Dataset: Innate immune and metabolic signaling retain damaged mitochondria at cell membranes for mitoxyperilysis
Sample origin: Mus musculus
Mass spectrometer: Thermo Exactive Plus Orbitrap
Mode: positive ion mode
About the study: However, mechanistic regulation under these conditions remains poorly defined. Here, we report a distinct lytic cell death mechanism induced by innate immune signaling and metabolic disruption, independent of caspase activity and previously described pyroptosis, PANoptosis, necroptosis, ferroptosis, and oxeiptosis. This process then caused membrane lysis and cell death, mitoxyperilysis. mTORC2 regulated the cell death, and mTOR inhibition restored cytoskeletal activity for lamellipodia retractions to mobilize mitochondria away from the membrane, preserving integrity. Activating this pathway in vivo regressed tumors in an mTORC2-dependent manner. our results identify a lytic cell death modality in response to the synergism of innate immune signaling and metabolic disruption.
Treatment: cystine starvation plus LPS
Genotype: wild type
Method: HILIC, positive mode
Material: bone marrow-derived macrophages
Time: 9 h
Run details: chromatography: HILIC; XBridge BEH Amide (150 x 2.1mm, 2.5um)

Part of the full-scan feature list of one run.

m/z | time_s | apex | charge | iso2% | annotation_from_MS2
466.3280 | 644 | 6.6e6 | 1 | - | C23H48NO6P [M+H]+
813.6811 | 644 | 4.5e6 | 1 | 12 | SM 42:2;O2, C47H93N2O6P [M+H]+
627.5323 | 646 | 1.2e7 | 1 | 6 |
731.6033 | 646 | 6.7e6 | 1 | 9 | SM 36:1;O2, C41H83N2O6P [M+H]+
625.5166 | 646 | 4.7e6 | 1 | - |
332.3300 | 646 | 3.1e6 | 1 | - |
703.5717 | 648 | 1.7e8 | 1 | 10 |
464.3124 | 648 | 8.6e6 | 1 | - | C23H47NO6P+
184.0730 | 648 | 6.7e6 | 1 | - | C5H15NO4P+
701.5561 | 648 | 3.4e6 | 1 | - |
242.2835 | 651 | 4.0e8 | 1 | 1 | C16H36N+
519.5369 | 651 | 7.1e6 | 1 | 37 |
689.5560 | 651 | 4.5e6 | 1 | - |
524.3702 | 653 | 9.1e7 | 1 | 5 | LPC 18:0, C26H54NO7P [M+H]+
438.2967 | 653 | 1.5e7 | 1 | - | LPE O-16:1, C21H44NO6P [M+H]+
284.3302 | 653 | 7.7e6 | 1 | - |
675.5403 | 653 | 6.2e6 | 1 | - | SM 32:1;O2, C37H75N2O6P [M+H]+
400.3408 | 653 | 3.6e6 | - | - |
522.3545 | 655 | 2.3e7 | 1 | - | LPC 18:1, C26H52NO7P [M+H]+
491.5055 | 655 | 8.8e6 | 1 | 30 |
603.5333 | 655 | 3.7e6 | 1 | - |
510.3544 | 658 | 5.2e6 | 1 | - |
214.2524 | 660 | 3.8e8 | 1 | 1 |
228.2680 | 660 | 1.0e8 | 1 | 1 | C15H34N+
463.4741 | 660 | 9.1e6 | 1 | 31 |
510.3907 | 660 | 2.8e6 | 1 | - |
496.3387 | 662 | 7.4e7 | 1 | 4 | LPC 16:0, C24H50NO7P [M+H]+
508.3750 | 662 | 6.0e6 | 1 | - |
101.0960 | 662 | 3.3e6 | - | - | C6H13O+
482.3230 | 664 | 1.1e7 | 1 | 4 |
494.3230 | 664 | 6.4e6 | 1 | - |
482.3593 | 667 | 1.2e7 | 1 | - |
762.5241 | 667 | 3.4e6 | 1 | 11 | C40H76NO10P [M+H]+
200.2370 | 669 | 6.0e7 | 1 | 1 | C13H30N+
790.5558 | 669 | 4.7e6 | - | - |
137.0456 | 672 | 4.3e6 | 1 | - | C5H5N4O+
167.0925 | 674 | 1.3e7 | 1 | - |
468.3074 | 674 | 3.9e6 | 1 | - | LPC 14:0, C22H46NO7P [M+H]+
524.3702 | 676 | 3.0e7 | 1 | 4 | LPC 18:0, C26H54NO7P [M+H]+
464.3124 | 676 | 3.3e6 | 1 | - | C23H47NO6P+
522.3546 | 679 | 6.3e6 | 1 | - | LPC 18:1, C26H52NO7P [M+H]+
438.2968 | 679 | 5.2e6 | 1 | - | LPE O-16:1, C21H44NO6P [M+H]+
496.3389 | 684 | 2.5e7 | 1 | 4 | LPC 16:0, C24H50NO7P [M+H]+
286.3096 | 684 | 6.0e6 | 1 | - |
300.2887 | 686 | 2.0e7 | 1 | 2 |
282.2783 | 686 | 1.1e7 | 1 | 2 |
482.3232 | 688 | 3.6e6 | 1 | - |
482.3595 | 688 | 3.3e6 | 1 | - |
130.1589 | 696 | 8.5e6 | 1 | - |
192.1744 | 700 | 9.7e7 | 1 | 1 |
272.1847 | 700 | 2.6e7 | 1 | - | C14H26NO4+
302.3042 | 700 | 5.9e6 | 1 | - |
182.1033 | 705 | 8.3e6 | 1 | - |
583.3224 | 705 | 5.5e6 | 1 | 6 |
113.0343 | 705 | 3.9e6 | 1 | - |
137.0455 | 707 | 4.5e8 | 1 | - |
138.0426 | 707 | 6.4e6 | 1 | - |
143.1177 | 707 | 4.7e6 | 1 | - | C7H15N2O+
164.1360 | 715 | 8.5e6 | - | - |
248.2213 | 719 | 2.0e7 | 1 | - | C13H30NO3+
404.1411 | 719 | 1.6e7 | 1 | - |
159.0275 | 719 | 7.9e6 | 1 | - |
248.0635 | 721 | 2.8e6 | - | - |
285.2163 | 729 | 3.2e6 | - | - |
268.1032 | 733 | 9.7e8 | 1 | 1 | C10H13N5O4 [M+H]+
269.1011 | 733 | 1.6e7 | 1 | 5 |
266.0878 | 733 | 7.0e6 | - | - |
142.1589 | 733 | 3.1e6 | - | - | C9H20N+
136.0616 | 736 | 6.8e7 | 1 | - |
160.1331 | 736 | 1.0e7 | 1 | - |
279.1694 | 736 | 8.3e6 | 1 | - |
284.0980 | 736 | 6.9e6 | 1 | - | C10H14N5O5+
263.0955 | 736 | 3.1e6 | 1 | 7 | C12H14N4OS [M+H]+
163.1326 | 738 | 9.4e7 | - | - |
114.0661 | 738 | 6.0e7 | 1 | - |
339.1400 | 738 | 5.2e6 | 1 | - |
180.1592 | 738 | 4.9e6 | 1 | - |
170.1285 | 738 | 3.7e6 | 1 | - | C8H16N3O+
226.0818 | 743 | 2.4e7 | 1 | 1 |
112.0504 | 743 | 8.3e6 | 1 | - |
146.1174 | 757 | 6.0e6 | 1 | - | C7H16NO2+
153.0406 | 759 | 4.9e6 | 1 | - |
102.1276 | 762 | 3.9e6 | 1 | - | C6H16N+
171.1488 | 767 | 4.2e8 | 1 | - | C9H19N2O+
154.1225 | 767 | 1.2e7 | 1 | - | C9H16NO+
377.2665 | 767 | 4.7e6 | 1 | 25 |
265.1782 | 767 | 3.6e6 | 1 | 31 |
172.1461 | 767 | 3.1e6 | 1 | - |
220.1175 | 771 | 2.1e7 | 1 | 1 | pantothenic acid, C9H17NO5 [M+H]+
100.1120 | 776 | 5.0e6 | 1 | - | C6H14N+
583.3229 | 776 | 3.2e6 | 1 | - |
198.0871 | 779 | 3.1e6 | 1 | - | C8H12N3O3+
300.2769 | 784 | 1.7e7 | 2 | - |
274.0914 | 784 | 4.6e6 | 1 | - | C11H16NO7+
129.1021 | 784 | 3.4e6 | 1 | - | C6H13N2O+
279.1695 | 786 | 9.8e6 | 1 | 1 |
137.0456 | 793 | 8.3e8 | 1 | - |
269.0872 | 793 | 7.9e7 | 1 | 1 |
327.1400 | 793 | 2.4e7 | 1 | 1 |
138.0427 | 793 | 1.1e7 | 1 | - |
537.1682 | 793 | 4.0e6 | 1 | 3 |
342.1760 | 793 | 3.5e6 | 1 | - |
267.0716 | 793 | 2.8e6 | 1 | - |
158.1537 | 795 | 2.4e7 | 1 | - |
173.1646 | 795 | 1.5e7 | 1 | - |
112.0504 | 795 | 5.4e6 | - | - |
246.1693 | 798 | 1.9e7 | 1 | - |
118.1224 | 802 | 2.5e7 | 1 | - |
202.1798 | 805 | 7.7e7 | 1 | 1 | 4-Hydroxy-1-(2-hydroxyethyl)-2,2,6,6-tetramethylpiperidine, C11H23NO2 [M+H]+
199.1802 | 807 | 1.2e7 | 1 | - |
183.1489 | 807 | 4.7e6 | 1 | - |
215.1749 | 807 | 3.6e6 | 1 | - | C11H23N2O2+
138.1274 | 807 | 2.9e6 | 1 | - |
715.0612 | 807 | 2.8e6 | - | - |
185.1645 | 809 | 7.3e7 | 1 | - | C10H21N2O+
264.1070 | 809 | 3.6e6 | 1 | - | C10H18NO7+
245.1852 | 812 | 2.5e7 | 1 | 1 |
559.3432 | 812 | 6.2e6 | 1 | 5 |
336.1364 | 812 | 4.8e6 | 1 | 5 |
678.9003 | 824 | 3.9e6 | 2 | - |
104.1068 | 826 | 5.1e8 | 1 | - |
105.1101 | 826 | 2.8e7 | 1 | - |
329.1486 | 828 | 1.8e7 | 1 | 1 |
143.1178 | 833 | 1.0e7 | 1 | - | C7H15N2O+
152.0566 | 833 | 4.6e6 | 1 | - | C5H6N5O+
232.1539 | 833 | 4.1e6 | 1 | - |
90.0913 | 835 | 1.3e7 | 1 | - |
338.0492 | 835 | 8.9e6 | - | - |
340.0462 | 835 | 6.9e6 | - | - |
336.0521 | 835 | 4.8e6 | - | - |
177.0433 | 835 | 4.1e6 | - | - |
179.0403 | 835 | 4.0e6 | - | - |
713.0641 | 835 | 3.2e6 | - | - |
342.0432 | 835 | 2.9e6 | - | - |
265.1540 | 840 | 8.7e6 | 1 | - |
304.1647 | 845 | 9.9e6 | 1 | 1 | Val-trp, C16H21N3O3 [M+H]+
295.1644 | 845 | 5.7e6 | 1 | - | C15H23N2O4+
137.0709 | 845 | 5.6e6 | - | - |
74.0963 | 850 | 1.0e7 | 1 | - |
699.2426 | 850 | 7.3e6 | 1 | 8 |
302.1952 | 850 | 5.1e6 | - | - |
334.1122 | 850 | 4.0e6 | 1 | - | C13H20NO9+
188.0703 | 855 | 1.2e8 | 1 | 1 |
205.0968 | 855 | 6.3e7 | 1 | 1 | C11H13N2O2+
146.0599 | 855 | 6.3e6 | 1 | - |
263.1416 | 855 | 3.9e6 | 1 | 3 |
159.0915 | 855 | 3.7e6 | 1 | - | C10H11N2+
279.1364 | 855 | 3.6e6 | 1 | - |
144.0806 | 855 | 3.4e6 | 1 | - |
131.1178 | 855 | 3.1e6 | - | - |
231.1697 | 857 | 3.5e7 | 1 | - | C11H23N2O3+
166.0860 | 859 | 4.6e8 | 1 | - | C9H11NO2 [M+H]+
120.0806 | 859 | 4.5e8 | 1 | - | C8H10N+
174.0581 | 859 | 9.8e6 | 1 | 4 | C7H12NO2S+
131.0490 | 859 | 9.1e6 | 1 | - |
149.0596 | 859 | 8.6e6 | 1 | - |
103.0541 | 859 | 8.3e6 | 1 | - |
118.0650 | 859 | 5.5e6 | 1 | 8 |
257.9819 | 859 | 3.6e6 | 1 | 32 |
192.0686 | 859 | 3.4e6 | 1 | 6 |
366.1383 | 864 | 2.8e7 | 1 | 2 | C14H24NO10+
295.1643 | 864 | 7.5e6 | 1 | - |
274.0913 | 864 | 5.9e6 | 1 | - | C11H16NO7+
265.1110 | 866 | 4.7e7 | 1 | 4 | C12H17N4OS+
122.0711 | 866 | 2.7e7 | 1 | - | C6H8N3+
144.0476 | 866 | 1.1e7 | - | - |
204.0863 | 866 | 5.5e6 | - | - |
759.9262 | 866 | 4.2e6 | 2 | - |
138.0548 | 866 | 3.2e6 | 1 | - |
186.0759 | 866 | 2.8e6 | 1 | - |
132.1017 | 868 | 4.0e8 | 1 | - |
86.0963 | 868 | 2.0e8 | 1 | - | C5H12N+
218.1383 | 868 | 6.1e7 | 1 | - |
146.1650 | 868 | 8.4e6 | 1 | - | spermidine, C7H19N3 [M+H]+
223.9978 | 868 | 3.4e6 | 1 | 25 |
112.0504 | 870 | 4.0e7 | 1 | - |
244.0922 | 870 | 1.4e7 | 1 | - |
116.8908 | 875 | 4.3e6 | - | - |
334.6924 | 875 | 4.1e6 | - | - |
112.8956 | 877 | 7.8e7 | - | - |
114.8929 | 877 | 3.8e7 | - | - |
201.0886 | 877 | 9.5e6 | 1 | 7 |
262.7574 | 877 | 6.7e6 | - | - |
336.6897 | 877 | 6.5e6 | - | - |
260.7602 | 877 | 5.5e6 | - | - |
338.6870 | 877 | 4.2e6 | - | - |
186.8281 | 877 | 4.1e6 | - | - |
188.8252 | 877 | 3.0e6 | - | - |
264.7548 | 877 | 2.9e6 | - | - |
358.9786 | 880 | 3.8e6 | - | - |
360.9756 | 880 | 3.3e6 | - | - |
699.2427 | 882 | 4.3e6 | 1 | - | C27H43N2O19+
132.1017 | 887 | 2.9e8 | 1 | - | C6H14NO2+
86.0963 | 887 | 1.9e8 | 1 | - | C5H12N+
229.1541 | 887 | 8.5e6 | 1 | - |
204.0863 | 887 | 5.3e6 | 1 | - | C8H14NO5+
69.0699 | 887 | 4.1e6 | - | - |
138.0548 | 887 | 3.7e6 | - | - | C7H8NO2+
274.0914 | 887 | 3.5e6 | - | - | C11H16NO7+
366.1383 | 887 | 3.5e6 | - | - | C14H24NO10+
